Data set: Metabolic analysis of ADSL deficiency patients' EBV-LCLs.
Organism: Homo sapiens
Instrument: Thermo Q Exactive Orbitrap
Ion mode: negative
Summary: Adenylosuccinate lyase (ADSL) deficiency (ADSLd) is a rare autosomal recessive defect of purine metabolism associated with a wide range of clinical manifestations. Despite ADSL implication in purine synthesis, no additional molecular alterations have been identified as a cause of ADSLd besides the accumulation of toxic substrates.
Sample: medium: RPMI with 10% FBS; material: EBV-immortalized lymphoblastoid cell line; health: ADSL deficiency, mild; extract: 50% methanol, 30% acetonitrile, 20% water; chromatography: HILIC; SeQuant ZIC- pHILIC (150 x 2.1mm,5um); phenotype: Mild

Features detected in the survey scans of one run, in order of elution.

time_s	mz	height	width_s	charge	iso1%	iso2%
200	71.014	9.2e4	96	-	-	-
200	99.020	6.0e4	24	-	-	-
200	89.036	5.6e4	13	-	-	-
200	89.043	4.9e4	21	-	-	-
202	307.112	2.2e5	29	-	-	-
202	178.072	5.2e4	9	-	-	-
203	161.065	1.6e5	23	-	-	-
203	312.915	9.3e4	65	-	-	-
203	202.072	7.8e4	9	-	-	-
204	294.904	2.2e5	63	-	-	-
204	290.029	8.4e4	53	-	-	-
204	219.194	5.1e4	33	-	-	-
204	252.169	4.9e4	24	-	-	-
205	162.960	5.2e5	75	-	-	-
205	120.046	7.0e4	54	-	-	-
205	167.035	4.9e4	23	-	-	-
207	228.932	5.1e5	71	-	-	-
207	80.917	2.7e5	20	-	-	-
207	219.208	7.4e4	8	-	-	-
207	371.066	6.3e4	23	-	-	-
207	271.228	5.1e4	19	-	-	-
207	94.990	5.0e4	11	-	-	-
208	80.012	4.2e5	68	-	-	-
208	204.913	8.4e4	52	-	-	-
208	244.906	8.1e4	15	-	-	-
208	156.963	6.6e4	14	-	-	-
208	247.083	5.4e4	6	-	-	-
209	112.052	6.3e5	13	-	-	-
209	312.011	1.0e5	67	-	-	-
209	89.048	6.3e4	13	-	-	-
209	140.986	5.0e4	6	-	-	-
210	103.060	5.0e4	18	-	-	-
212	76.970	2.8e5	17	-	-	-
212	89.039	5.3e4	9	-	-	-
212	310.878	5.2e4	5	-	-	-
213	89.029	1.8e5	18	-	-	-
213	89.033	1.2e5	10	-	-	-
214	235.954	3.6e5	28	-	-	-
214	219.186	1.4e5	30	-	-	-
214	101.981	8.7e4	14	-	-	-
